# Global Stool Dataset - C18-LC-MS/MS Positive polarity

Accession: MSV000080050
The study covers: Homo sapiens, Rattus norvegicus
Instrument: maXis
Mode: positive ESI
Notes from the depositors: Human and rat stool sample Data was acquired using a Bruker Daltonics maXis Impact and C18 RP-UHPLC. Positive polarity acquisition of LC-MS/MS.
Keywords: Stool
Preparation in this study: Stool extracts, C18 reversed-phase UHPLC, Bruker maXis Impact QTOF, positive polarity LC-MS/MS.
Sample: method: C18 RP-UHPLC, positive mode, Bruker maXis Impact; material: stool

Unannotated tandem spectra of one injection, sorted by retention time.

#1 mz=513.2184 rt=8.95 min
{"msms": [[250.1023, 13], [277.1241, 13], [278.1322, 32], [279.1357, 10], [292.1484, 12], [304.1125, 32], [358.1648, 9], [360.1735, 13], [376.1672, 14], [378.1866, 94], [379.1905, 24], [404.1638, 100], [405.1666, 34], [513.2188, 30]]}

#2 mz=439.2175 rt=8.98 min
{"msms": [[109.1014, 35], [130.0636, 21], [145.0508, 32], [147.1156, 22], [155.0097, 22], [155.0687, 20], [180.0780, 29], [207.0917, 100], [208.0956, 36], [209.1029, 25], [217.1082, 32], [235.0971, 55], [291.1477, 44], [292.1503, 30]]}

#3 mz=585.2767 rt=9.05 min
{"msms": [[133.0916, 12], [155.0696, 67], [156.0705, 13], [159.0737, 18], [173.0795, 25], [275.1077, 13], [285.1343, 17], [293.1769, 25], [294.1837, 18], [311.1895, 100], [311.2409, 19], [329.2017, 50], [347.2133, 23], [583.4228, 17]]}

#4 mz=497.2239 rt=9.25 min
{"msms": [[104.1077, 20], [184.0729, 65], [237.0949, 26], [238.1022, 30], [250.1037, 47], [276.1176, 26], [292.1493, 18], [318.1282, 22], [336.1396, 50], [344.1064, 33], [378.1861, 100], [379.1889, 21], [404.1637, 77], [405.1699, 23]]}

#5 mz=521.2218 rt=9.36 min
{"msms": [[104.1077, 5], [184.0737, 24], [185.0777, 2], [297.1725, 3], [328.1107, 2], [380.2029, 2], [384.1714, 5], [386.1131, 3], [402.1880, 2], [428.1654, 11], [429.1658, 5], [446.1757, 4], [519.2034, 3], [521.2217, 100]]}

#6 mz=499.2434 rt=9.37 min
{"msms": [[238.1033, 20], [276.1188, 5], [306.1296, 9], [320.1455, 29], [321.1479, 5], [337.1477, 5], [338.1565, 85], [339.1590, 22], [346.1240, 8], [380.2042, 100], [381.2062, 33], [406.1826, 65], [407.1857, 15], [499.2403, 6]]}

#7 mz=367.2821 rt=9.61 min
{"msms": [[92.1290, 7], [107.0837, 10], [147.1162, 17], [153.1241, 7], [171.0136, 7], [211.1571, 9], [228.1642, 7], [269.1201, 9], [284.1783, 7], [288.0245, 7], [337.2120, 7], [365.2621, 8], [365.3207, 9], [367.2820, 100]]}

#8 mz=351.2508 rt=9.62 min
{"msms": [[109.1014, 12], [135.0443, 14], [147.1153, 12], [179.1374, 9], [196.0536, 9], [254.1137, 9], [279.1078, 10], [303.2008, 10], [304.7916, 11], [306.0978, 9], [311.2032, 9], [334.1478, 9], [335.1620, 14], [351.2508, 100]]}

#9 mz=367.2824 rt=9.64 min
{"msms": [[134.1069, 12], [147.1155, 16], [149.0961, 13], [175.0743, 13], [185.1328, 13], [191.2104, 13], [205.1976, 12], [215.1881, 12], [217.2048, 12], [233.9532, 14], [268.1330, 12], [270.1156, 12], [298.0450, 13], [367.2816, 100]]}

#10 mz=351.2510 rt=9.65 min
{"msms": [[95.0847, 13], [122.0680, 12], [134.9868, 18], [146.1011, 12], [171.1152, 14], [173.1053, 12], [173.1382, 13], [221.0708, 15], [231.1795, 12], [302.2877, 12], [319.1927, 20], [332.2961, 24], [335.1670, 27], [351.2474, 100]]}

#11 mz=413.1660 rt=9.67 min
{"msms": [[123.0244, 55], [165.0690, 25], [185.0760, 79], [186.0791, 17], [200.0928, 15], [251.1095, 37], [264.1185, 100], [265.1236, 42], [266.1328, 47], [292.1130, 22], [294.1284, 74], [295.1317, 27], [320.1099, 58], [413.1651, 22]]}

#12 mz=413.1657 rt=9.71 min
{"msms": [[105.0324, 21], [120.0433, 29], [123.0249, 48], [185.0765, 77], [238.1012, 23], [251.1079, 36], [264.1175, 100], [265.1240, 44], [266.1339, 83], [269.2472, 22], [294.1292, 92], [320.1069, 75], [338.1263, 21], [413.1687, 24]]}

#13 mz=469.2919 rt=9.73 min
{"msms": [[95.0867, 3], [98.9843, 31], [129.0783, 3], [144.1041, 4], [155.0102, 100], [156.0156, 4], [157.0159, 5], [173.0200, 14], [175.1494, 4], [189.1629, 5], [229.0506, 5], [327.1898, 3], [466.3289, 3], [469.2983, 3]]}

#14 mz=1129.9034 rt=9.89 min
{"msms": [[149.1326, 4], [163.1479, 4], [177.1637, 4], [195.1379, 5], [209.1537, 4], [223.1695, 4], [249.1850, 4], [263.2007, 4], [323.2742, 7], [341.2845, 22], [342.2876, 5], [359.2974, 100], [360.2989, 43], [361.3012, 4]]}

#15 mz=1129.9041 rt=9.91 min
{"msms": [[149.1322, 3], [169.1223, 3], [195.1377, 4], [209.1539, 3], [223.1693, 3], [245.2262, 3], [249.1849, 4], [263.2009, 3], [323.2733, 6], [341.2844, 16], [342.2876, 4], [359.2968, 100], [360.2985, 32], [361.3006, 4]]}

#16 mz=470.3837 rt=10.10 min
{"msms": [[95.0840, 20], [98.9838, 24], [109.0998, 20], [145.0495, 25], [151.1432, 13], [155.0093, 49], [229.0446, 15], [265.2570, 13], [267.2685, 14], [268.2742, 23], [269.0777, 15], [413.2107, 17], [468.3744, 14], [470.3843, 100]]}

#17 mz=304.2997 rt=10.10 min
{"msms": [[95.0867, 7], [109.1220, 6], [123.1199, 7], [133.1021, 13], [161.0666, 6], [163.9934, 6], [185.0923, 7], [247.0843, 6], [255.2083, 6], [269.2310, 8], [301.1759, 7], [302.1464, 8], [302.2808, 8], [304.3007, 100]]}

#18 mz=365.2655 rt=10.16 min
{"msms": [[105.0699, 11], [107.0885, 10], [109.0785, 9], [159.1189, 9], [161.0792, 11], [165.0796, 8], [173.1361, 9], [229.1861, 9], [279.2938, 10], [294.3184, 20], [304.1811, 9], [327.2458, 9], [354.2028, 11], [365.2657, 100]]}

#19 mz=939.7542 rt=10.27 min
{"msms": [[339.2209, 20], [340.2244, 5], [357.2314, 36], [358.2351, 7], [375.2419, 14], [376.2457, 3], [639.4877, 100], [640.4912, 39], [641.4939, 8]]}

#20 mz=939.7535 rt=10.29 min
{"msms": [[339.2204, 19], [340.2233, 3], [357.2310, 39], [358.2342, 10], [375.2417, 14], [376.2447, 4], [637.4733, 2], [639.4875, 100], [640.4904, 33], [641.4924, 11]]}

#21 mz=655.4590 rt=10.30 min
{"msms": [[155.0709, 5], [271.0841, 11], [299.1155, 4], [335.1746, 9], [337.1822, 91], [338.1844, 23], [339.1807, 7], [353.1985, 9], [354.1983, 5], [355.1931, 100], [356.1966, 26], [357.1954, 8], [371.1901, 5], [655.4558, 6]]}

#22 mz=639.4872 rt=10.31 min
{"msms": [[155.0724, 5], [321.2106, 34], [323.2580, 12], [335.1196, 5], [339.2200, 99], [340.2234, 19], [341.2100, 7], [357.2314, 100], [358.2324, 26], [359.2355, 7], [363.2492, 5], [375.2413, 36], [376.2439, 9], [639.4838, 26]]}

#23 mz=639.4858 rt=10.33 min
{"msms": [[321.2068, 25], [322.2143, 10], [323.2165, 5], [337.1744, 9], [339.2202, 93], [340.2242, 25], [341.2204, 7], [343.2216, 8], [355.2141, 6], [357.2316, 100], [358.2319, 18], [375.2392, 38], [376.2424, 7], [639.4875, 20]]}

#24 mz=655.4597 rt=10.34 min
{"msms": [[299.1163, 5], [335.1678, 10], [336.1824, 4], [337.1817, 97], [338.1866, 24], [339.1850, 10], [353.1876, 8], [354.1959, 6], [355.1931, 100], [356.1949, 29], [357.1991, 6], [373.2032, 4], [375.2023, 3], [655.4600, 8]]}

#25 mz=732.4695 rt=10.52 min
{"msms": [[207.0921, 56], [235.0980, 100], [236.1040, 12], [237.1138, 25], [291.1470, 22], [306.1653, 16], [485.3144, 26], [503.3275, 25], [513.3250, 13], [531.3325, 19], [574.3993, 17], [602.4048, 88], [603.4108, 29], [714.4553, 14]]}

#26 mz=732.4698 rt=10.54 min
{"msms": [[194.0981, 16], [207.0912, 61], [208.0941, 19], [235.0971, 100], [236.1001, 40], [237.1125, 31], [291.1475, 20], [306.1723, 29], [485.3242, 34], [503.3282, 43], [531.3324, 25], [574.4117, 20], [602.4076, 44], [603.4056, 27]]}

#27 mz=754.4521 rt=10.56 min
{"msms": [[192.0855, 24], [285.1375, 31], [300.1455, 41], [321.2422, 25], [328.1621, 31], [343.2180, 26], [455.3085, 38], [458.2159, 41], [458.3092, 26], [581.3683, 30], [596.3799, 42], [624.3835, 35], [751.5258, 44], [754.4468, 100]]}

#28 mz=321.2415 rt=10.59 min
{"msms": [[91.0543, 8], [112.0823, 9], [121.0993, 10], [122.1076, 10], [131.0886, 10], [145.1011, 9], [148.0829, 8], [150.1357, 8], [159.1168, 11], [201.1643, 19], [201.1942, 8], [205.1608, 8], [305.2482, 10], [321.2393, 100]]}

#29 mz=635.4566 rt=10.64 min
{"msms": [[151.1096, 14], [200.1431, 19], [321.2397, 43], [322.2482, 15], [335.2522, 20], [337.2082, 86], [338.2098, 26], [355.2158, 100], [356.2192, 54], [371.1941, 18], [373.2287, 88], [374.2283, 23], [375.2351, 14], [635.4481, 37]]}

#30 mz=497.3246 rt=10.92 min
{"msms": [[98.9839, 36], [123.1223, 8], [130.0388, 8], [140.0696, 13], [145.0956, 13], [155.0104, 100], [173.0788, 8], [183.1129, 8], [215.1534, 7], [229.0430, 9], [250.1781, 8], [261.1778, 7], [324.2809, 7], [331.1628, 11]]}

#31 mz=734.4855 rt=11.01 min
{"msms": [[207.0915, 95], [208.0935, 21], [235.0985, 100], [236.1014, 19], [237.1140, 26], [291.1472, 17], [306.1732, 14], [377.2675, 18], [505.3474, 16], [533.3484, 17], [576.4116, 10], [602.4023, 11], [604.4221, 45], [605.4257, 17]]}

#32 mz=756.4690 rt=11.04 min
{"msms": [[285.1357, 24], [286.1380, 23], [300.1492, 14], [415.1945, 16], [427.2859, 16], [458.2128, 17], [473.3783, 13], [583.3840, 26], [584.3929, 14], [596.3817, 16], [598.3973, 14], [626.4111, 34], [754.4528, 48], [756.4647, 100]]}

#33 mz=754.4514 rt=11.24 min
{"msms": [[179.0887, 19], [286.1407, 18], [301.1312, 38], [337.2508, 16], [415.1983, 17], [434.1955, 17], [568.3788, 22], [596.3797, 73], [597.3871, 33], [624.3877, 41], [726.4471, 73], [727.4437, 31], [728.4590, 18], [754.4506, 100]]}

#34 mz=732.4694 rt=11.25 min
{"msms": [[151.1114, 20], [207.0915, 51], [235.0990, 100], [236.0967, 18], [237.1148, 43], [277.2136, 31], [467.3050, 30], [485.3160, 73], [513.3242, 24], [531.3294, 39], [532.3358, 19], [602.4041, 33], [603.4031, 22], [604.4173, 33]]}

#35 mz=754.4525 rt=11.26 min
{"msms": [[175.1112, 14], [285.1362, 17], [301.1324, 15], [302.1288, 16], [415.2068, 15], [596.3842, 100], [597.3867, 50], [624.3907, 27], [625.3964, 14], [626.4010, 21], [726.4437, 74], [727.4440, 41], [728.4563, 15], [754.4495, 96]]}

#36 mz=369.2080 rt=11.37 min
{"msms": [[95.9669, 20], [99.0444, 18], [105.0721, 24], [107.0845, 19], [120.9222, 17], [122.0681, 18], [141.0694, 30], [159.1176, 19], [188.1528, 18], [216.9834, 27], [217.9841, 17], [237.1598, 18], [255.9297, 19], [369.2064, 100]]}

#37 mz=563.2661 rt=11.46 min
{"msms": [[108.0514, 6], [113.0989, 6], [117.0928, 7], [121.0644, 7], [224.1053, 7], [275.2001, 7], [288.9770, 7], [337.2001, 8], [431.2424, 7], [504.2549, 9], [505.2560, 8], [560.4082, 7], [561.4180, 29], [563.2634, 100]]}

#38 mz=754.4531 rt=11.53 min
{"msms": [[178.0765, 15], [179.0844, 16], [271.1322, 26], [272.1343, 15], [285.1353, 26], [434.1959, 39], [568.3749, 21], [596.3840, 70], [597.3898, 33], [624.3875, 24], [626.3918, 19], [726.4454, 100], [727.4486, 57], [754.4542, 97]]}

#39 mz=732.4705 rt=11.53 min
{"msms": [[194.0950, 11], [207.0929, 28], [208.0951, 10], [235.0981, 100], [236.1002, 16], [237.1131, 66], [238.1128, 12], [295.2283, 14], [375.2063, 13], [485.3147, 12], [531.3373, 40], [532.3389, 18], [602.4065, 19], [603.4058, 11]]}

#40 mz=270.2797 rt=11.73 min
{"msms": [[97.0658, 9], [102.0902, 9], [104.0659, 8], [119.0877, 14], [121.0643, 20], [135.0790, 11], [145.1019, 10], [147.0783, 8], [149.0956, 11], [163.1081, 13], [201.1647, 14], [258.1971, 13], [265.2551, 9], [270.2803, 100]]}

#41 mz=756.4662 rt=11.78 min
{"msms": [[271.1333, 20], [301.1304, 31], [434.1934, 26], [596.3805, 35], [597.3899, 19], [598.3991, 67], [599.3979, 33], [626.3990, 33], [726.4478, 65], [727.4511, 27], [728.4605, 62], [729.4583, 56], [754.4514, 68], [756.4659, 100]]}

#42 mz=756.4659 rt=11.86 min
{"msms": [[271.1347, 18], [285.1380, 20], [313.2756, 18], [357.1252, 18], [598.3948, 100], [599.4010, 26], [626.4015, 30], [628.4035, 20], [726.4417, 32], [727.4429, 25], [728.4609, 66], [729.4636, 26], [754.4606, 27], [756.4633, 96]]}

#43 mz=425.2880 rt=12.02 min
{"msms": [[107.0856, 30], [119.0886, 21], [122.0989, 15], [133.0985, 16], [135.1183, 19], [147.1182, 22], [161.1322, 24], [189.1642, 17], [191.1751, 15], [201.1641, 34], [203.1793, 29], [215.1811, 27], [409.3429, 17], [425.2901, 100]]}

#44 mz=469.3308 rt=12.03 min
{"msms": [[107.0866, 14], [133.0320, 13], [133.1001, 20], [167.0984, 13], [173.1258, 16], [188.0729, 25], [190.0032, 14], [213.0895, 100], [214.0923, 18], [259.2539, 15], [283.2478, 14], [297.2465, 14], [309.2745, 17], [469.3296, 65]]}

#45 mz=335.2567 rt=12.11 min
{"msms": [[149.0247, 11], [150.0229, 10], [171.1153, 16], [187.1155, 10], [189.0209, 12], [191.0046, 12], [197.0208, 10], [265.9214, 10], [280.1021, 11], [309.1313, 10], [313.2006, 10], [317.1403, 11], [333.2660, 10], [335.2558, 100]]}

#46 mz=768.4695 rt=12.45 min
{"msms": [[179.0861, 14], [272.1396, 13], [285.1372, 18], [415.1998, 11], [582.3890, 15], [583.3982, 14], [610.3986, 100], [611.4022, 42], [638.4079, 20], [639.4039, 10], [640.4152, 13], [740.4590, 34], [741.4669, 22], [768.4675, 75]]}

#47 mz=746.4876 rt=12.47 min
{"msms": [[207.0928, 24], [235.1020, 20], [237.1136, 39], [277.2161, 26], [370.2152, 17], [373.2265, 18], [467.3085, 35], [468.3123, 18], [485.3174, 100], [486.3192, 35], [513.3187, 21], [517.3458, 20], [545.3441, 34], [662.4278, 16]]}

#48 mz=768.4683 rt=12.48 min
{"msms": [[178.0780, 7], [271.1349, 7], [285.1342, 9], [384.2371, 6], [415.1991, 7], [582.3926, 7], [610.3985, 100], [611.4025, 33], [638.4037, 16], [640.4091, 8], [641.4108, 6], [740.4622, 35], [741.4666, 16], [768.4698, 59]]}

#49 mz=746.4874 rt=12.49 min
{"msms": [[207.0910, 56], [235.0992, 44], [237.1118, 63], [238.1136, 20], [357.1947, 38], [373.2248, 25], [385.2335, 27], [415.2459, 20], [418.3289, 39], [467.3068, 55], [485.3167, 100], [486.3233, 24], [517.3445, 20], [616.4178, 26]]}

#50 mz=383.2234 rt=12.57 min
{"msms": [[109.1020, 9], [121.1006, 9], [135.1151, 15], [163.1458, 12], [169.0286, 10], [185.0100, 9], [187.0061, 16], [207.2089, 9], [296.2946, 11], [321.3120, 10], [338.3437, 18], [339.3467, 11], [381.2986, 12], [383.2242, 100]]}

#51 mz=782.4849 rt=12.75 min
{"msms": [[184.0712, 12], [272.1449, 12], [288.1378, 12], [596.4033, 13], [624.4133, 97], [625.4174, 39], [626.4196, 16], [627.4534, 14], [652.4197, 34], [653.4240, 25], [727.4673, 11], [754.4797, 37], [755.4841, 17], [782.4853, 100]]}

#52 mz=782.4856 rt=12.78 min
{"msms": [[186.1245, 16], [271.1376, 17], [401.1903, 21], [596.4065, 35], [598.4375, 16], [624.4155, 92], [625.4217, 46], [652.4169, 32], [654.4357, 24], [754.4793, 65], [755.4846, 25], [756.4788, 19], [779.6182, 16], [782.4847, 100]]}

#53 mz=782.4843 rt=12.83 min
{"msms": [[179.0862, 21], [271.1340, 44], [272.1421, 19], [285.1352, 17], [347.2581, 48], [416.2028, 14], [596.4094, 78], [597.4117, 25], [624.4105, 54], [625.4191, 16], [652.4172, 28], [754.4791, 40], [755.4940, 16], [782.4826, 100]]}

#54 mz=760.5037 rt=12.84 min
{"msms": [[131.0882, 17], [165.0914, 27], [184.0746, 20], [194.0954, 39], [237.1145, 100], [238.1162, 27], [265.1476, 16], [277.2195, 18], [291.1538, 16], [323.2582, 29], [513.3175, 16], [559.3654, 42], [560.3672, 19], [630.4443, 22]]}

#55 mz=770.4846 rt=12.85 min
{"msms": [[178.0799, 17], [247.1649, 15], [357.2796, 53], [358.2812, 35], [415.1981, 20], [510.4885, 32], [511.4957, 16], [584.4076, 19], [612.4163, 100], [613.4214, 34], [640.4274, 18], [742.4729, 49], [743.4803, 35], [770.4839, 91]]}

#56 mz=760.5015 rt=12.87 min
{"msms": [[115.0756, 19], [133.0986, 20], [184.0721, 30], [194.0975, 25], [235.1012, 19], [237.1128, 100], [238.1172, 26], [259.2084, 19], [263.1316, 19], [277.2217, 41], [291.1487, 24], [309.2616, 17], [324.2561, 17], [560.3678, 20]]}

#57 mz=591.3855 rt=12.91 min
{"msms": [[204.0492, 50], [206.0639, 100], [207.0674, 14], [208.0565, 12], [307.0776, 39], [470.3470, 73], [471.3508, 32], [472.3425, 12], [498.3487, 15], [573.3688, 15], [588.4116, 17], [588.4543, 22], [589.4356, 25], [591.3907, 21]]}

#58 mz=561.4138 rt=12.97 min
{"msms": [[97.1036, 16], [115.0756, 17], [155.8501, 15], [259.2447, 16], [275.2005, 16], [281.1743, 16], [283.1891, 32], [311.2220, 24], [312.2719, 15], [337.2354, 21], [371.3300, 15], [493.3760, 15], [559.3948, 29], [561.4136, 100]]}

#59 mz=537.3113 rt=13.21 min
{"msms": [[107.0872, 9], [140.0670, 15], [140.1164, 9], [177.1585, 14], [224.1499, 10], [237.2241, 10], [274.9462, 9], [308.2232, 9], [429.1069, 9], [467.4420, 10], [495.3466, 9], [535.3218, 15], [535.3934, 9], [537.3112, 100]]}

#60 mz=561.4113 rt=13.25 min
{"msms": [[219.2076, 11], [250.2316, 12], [283.1904, 38], [296.9712, 15], [300.9695, 14], [303.2220, 12], [310.3172, 12], [311.9897, 14], [325.0096, 11], [335.0609, 11], [339.2507, 20], [545.4391, 13], [559.4039, 27], [561.4116, 100]]}

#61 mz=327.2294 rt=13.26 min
{"msms": [[108.1010, 8], [111.0472, 9], [124.0881, 9], [125.0976, 9], [133.1031, 10], [140.8773, 9], [171.0828, 10], [190.0553, 9], [192.8740, 8], [247.2378, 10], [256.2620, 9], [325.2112, 14], [325.2363, 14], [327.2303, 100]]}

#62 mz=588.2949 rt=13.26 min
{"msms": [[126.0910, 2], [273.1231, 3], [273.1599, 2], [288.1463, 26], [289.1504, 6], [299.1386, 17], [300.1425, 6], [301.1552, 100], [302.1578, 29], [464.2137, 2], [586.2742, 3], [588.2961, 6]]}

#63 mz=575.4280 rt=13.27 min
{"msms": [[107.0825, 21], [179.1430, 14], [279.1581, 19], [322.6651, 14], [323.2265, 20], [333.2442, 17], [335.2514, 15], [351.2520, 47], [352.2570, 23], [418.3258, 14], [440.2130, 16], [573.4078, 51], [573.5380, 17], [575.4296, 100]]}

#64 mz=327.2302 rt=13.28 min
{"msms": [[83.0610, 13], [150.1339, 11], [155.1064, 13], [192.8656, 12], [195.1670, 12], [202.1286, 11], [214.1023, 13], [227.0729, 12], [257.2658, 12], [263.1379, 11], [272.0535, 12], [285.2820, 14], [325.2319, 11], [327.2311, 100]]}

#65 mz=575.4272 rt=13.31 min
{"msms": [[252.2653, 9], [262.1490, 9], [281.1728, 20], [306.8569, 9], [311.2246, 17], [324.2237, 9], [334.2426, 8], [345.2782, 8], [351.2491, 21], [352.2567, 22], [426.7920, 9], [466.3727, 9], [573.4134, 13], [575.4266, 100]]}

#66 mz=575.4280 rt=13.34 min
{"msms": [[113.0609, 12], [115.0734, 9], [132.8464, 11], [167.0677, 9], [279.1570, 11], [283.2078, 11], [324.2202, 13], [351.2498, 17], [352.2519, 20], [433.8512, 10], [441.2230, 10], [447.2811, 10], [573.4149, 28], [575.4297, 100]]}

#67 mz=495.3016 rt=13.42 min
{"msms": [[121.1082, 14], [151.1122, 16], [154.1178, 16], [185.1359, 15], [224.1113, 15], [270.8386, 14], [294.9616, 15], [308.8134, 14], [336.9703, 15], [341.2897, 13], [367.2136, 14], [371.1650, 17], [443.3759, 14], [495.2994, 100]]}

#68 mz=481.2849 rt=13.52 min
{"msms": [[125.0977, 11], [151.0976, 12], [152.1182, 12], [229.1415, 11], [235.2049, 12], [240.1663, 15], [264.1870, 13], [291.1453, 16], [336.2994, 13], [344.2302, 12], [460.3911, 12], [466.7465, 12], [479.2745, 20], [481.2839, 100]]}

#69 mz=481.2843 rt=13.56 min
{"msms": [[135.1149, 13], [177.1268, 14], [182.0439, 13], [199.0291, 12], [199.1105, 11], [286.9061, 12], [314.0364, 12], [351.0715, 12], [369.2984, 11], [420.2469, 11], [436.3139, 12], [442.3300, 11], [478.2347, 15], [481.2845, 100]]}

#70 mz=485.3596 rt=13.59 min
{"msms": [[130.0909, 8], [139.0432, 7], [151.0706, 11], [153.0929, 9], [158.9622, 7], [163.1420, 7], [213.1086, 7], [317.1933, 7], [335.1955, 7], [425.1098, 6], [429.3828, 7], [482.4123, 7], [483.3882, 8], [485.3613, 100]]}

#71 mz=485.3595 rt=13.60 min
{"msms": [[121.0667, 7], [121.1016, 6], [151.0780, 7], [179.1830, 6], [199.0656, 8], [249.0978, 7], [273.1825, 6], [298.2274, 9], [300.7971, 6], [326.2896, 8], [336.3758, 7], [409.3651, 8], [483.5527, 7], [485.3594, 100]]}

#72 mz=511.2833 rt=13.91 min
{"msms": [[52.0159, 12], [95.0849, 13], [142.9381, 100], [184.8898, 12], [204.1884, 12], [214.9553, 12], [274.8047, 11], [318.7942, 20], [331.1937, 12], [363.7881, 13], [365.0973, 11], [380.2034, 15], [426.8003, 14], [471.3871, 12]]}

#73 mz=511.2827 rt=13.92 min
{"msms": [[45.9949, 6], [142.9375, 100], [144.9352, 11], [157.0484, 6], [159.1177, 6], [215.1827, 5], [247.1847, 6], [287.1284, 7], [318.7902, 11], [329.1024, 5], [336.8002, 8], [338.1624, 6], [379.6531, 5], [509.2233, 7]]}

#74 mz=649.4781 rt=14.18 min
{"msms": [[117.9679, 11], [142.9373, 12], [144.9480, 11], [157.1285, 13], [233.9416, 13], [295.2452, 12], [360.0786, 14], [421.2693, 23], [467.3007, 11], [562.4454, 19], [563.4597, 20], [630.3768, 12], [647.4742, 29], [649.4765, 100]]}

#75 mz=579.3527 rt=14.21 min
{"msms": [[164.9201, 26], [177.1745, 13], [203.1814, 14], [237.0192, 11], [267.2328, 11], [343.2389, 11], [380.7386, 12], [397.3098, 12], [411.1852, 11], [562.5046, 12], [577.3573, 16], [577.4474, 15], [577.6535, 12], [579.3526, 100]]}

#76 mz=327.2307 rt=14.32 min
{"msms": [[148.0884, 6], [181.7894, 6], [186.2202, 12], [192.8792, 6], [202.8616, 6], [210.8824, 6], [215.8895, 10], [217.8843, 5], [220.8690, 12], [233.9019, 15], [243.8876, 7], [261.8936, 7], [325.2129, 15], [327.2298, 100]]}

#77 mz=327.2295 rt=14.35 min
{"msms": [[163.0532, 7], [186.2223, 8], [192.8742, 6], [210.8869, 9], [215.8886, 15], [217.8860, 13], [228.8929, 13], [233.8997, 13], [236.8948, 9], [253.1645, 10], [256.2670, 7], [261.8961, 13], [325.2126, 19], [327.2310, 100]]}

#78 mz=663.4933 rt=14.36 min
{"msms": [[121.1169, 5], [244.1657, 5], [319.6799, 5], [334.2283, 5], [409.7594, 5], [421.2689, 15], [422.2702, 6], [422.3016, 5], [558.4396, 7], [576.4624, 19], [605.3813, 5], [645.4710, 7], [661.4498, 5], [663.4955, 100]]}

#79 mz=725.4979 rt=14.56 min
{"msms": [[158.1290, 18], [358.2292, 18], [409.2772, 18], [411.2822, 20], [438.2858, 16], [438.7913, 17], [475.2407, 16], [496.3268, 27], [497.8235, 16], [505.3350, 26], [525.3586, 22], [583.8827, 17], [667.7873, 18], [725.4923, 100]]}

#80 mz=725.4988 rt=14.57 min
{"msms": [[108.0888, 18], [157.1059, 18], [273.1922, 17], [302.2057, 18], [331.2049, 31], [389.2584, 62], [438.2823, 26], [467.2976, 25], [467.8168, 26], [495.8339, 19], [525.3571, 33], [554.3705, 26], [612.4158, 20], [725.4969, 100]]}

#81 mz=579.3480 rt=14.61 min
{"msms": [[115.0757, 13], [115.9751, 16], [139.1091, 14], [140.1190, 15], [151.0733, 15], [153.0538, 16], [202.1628, 15], [247.2444, 16], [265.2647, 14], [279.2414, 14], [315.1473, 20], [576.3789, 13], [577.3481, 16], [579.3535, 100]]}

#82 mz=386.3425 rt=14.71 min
{"msms": [[86.8627, 17], [109.0705, 10], [117.9831, 12], [149.0878, 11], [213.0190, 13], [270.1817, 11], [271.1301, 10], [283.1981, 11], [292.7948, 10], [300.9561, 11], [304.9625, 11], [314.0650, 12], [371.3121, 13], [386.3401, 100]]}

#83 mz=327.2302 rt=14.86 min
{"msms": [[115.9638, 21], [192.8706, 12], [194.8670, 16], [210.8906, 9], [215.8894, 10], [220.8660, 13], [222.8684, 15], [228.8990, 9], [230.8627, 10], [233.9020, 22], [243.8849, 11], [256.2672, 11], [325.2140, 15], [327.2298, 100]]}

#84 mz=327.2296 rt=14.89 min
{"msms": [[192.8734, 9], [194.8721, 7], [202.8675, 11], [210.8832, 12], [217.8878, 13], [220.8674, 10], [230.8623, 8], [232.8672, 8], [233.9002, 8], [240.8728, 12], [245.8782, 9], [261.8956, 9], [325.2150, 12], [327.2293, 100]]}

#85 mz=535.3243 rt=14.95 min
{"msms": [[111.1207, 10], [206.8901, 10], [232.8636, 11], [254.9230, 12], [307.7946, 10], [318.7898, 16], [323.0204, 11], [355.2632, 10], [371.1563, 10], [411.1733, 13], [426.7952, 18], [458.5337, 10], [471.7976, 14], [535.3231, 100]]}

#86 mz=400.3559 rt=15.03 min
{"msms": [[194.9979, 10], [207.9838, 10], [230.0875, 10], [237.1266, 10], [284.2591, 11], [309.1772, 16], [311.3550, 10], [338.1848, 12], [350.0040, 10], [350.8933, 13], [367.6660, 12], [398.1268, 14], [398.3422, 21], [400.3578, 100]]}

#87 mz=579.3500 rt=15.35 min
{"msms": [[119.0477, 12], [174.9328, 11], [248.9538, 10], [304.0883, 11], [308.2934, 8], [311.1234, 8], [404.3221, 10], [405.2216, 8], [415.2704, 9], [464.1864, 8], [572.5293, 9], [576.4217, 9], [577.3622, 9], [579.3510, 100]]}

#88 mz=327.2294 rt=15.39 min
{"msms": [[115.9623, 11], [192.8758, 16], [202.8693, 8], [215.8888, 18], [221.8675, 9], [230.8674, 7], [233.9012, 19], [235.8991, 8], [238.8798, 10], [243.8853, 7], [253.9085, 11], [261.8970, 18], [325.2114, 17], [327.2295, 100]]}

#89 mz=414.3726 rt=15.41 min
{"msms": [[116.0993, 14], [137.0605, 13], [147.0858, 13], [171.0842, 13], [238.1253, 11], [251.0813, 12], [315.1226, 15], [325.2184, 14], [327.2281, 21], [345.2302, 18], [369.1842, 14], [371.2419, 13], [372.2575, 13], [414.3723, 100]]}

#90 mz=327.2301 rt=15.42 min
{"msms": [[192.8719, 18], [202.8660, 14], [215.8881, 24], [217.8833, 15], [222.8678, 14], [230.8800, 26], [233.9014, 18], [235.8971, 16], [238.8813, 19], [243.8861, 18], [261.8929, 15], [263.8937, 20], [325.2185, 22], [327.2307, 100]]}

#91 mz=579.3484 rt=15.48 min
{"msms": [[141.0852, 8], [154.0561, 11], [164.9241, 9], [301.6906, 8], [308.1709, 8], [316.0085, 10], [326.2167, 8], [327.2299, 11], [374.2387, 9], [399.1461, 11], [517.2433, 9], [528.3554, 8], [576.4138, 10], [579.3511, 100]]}
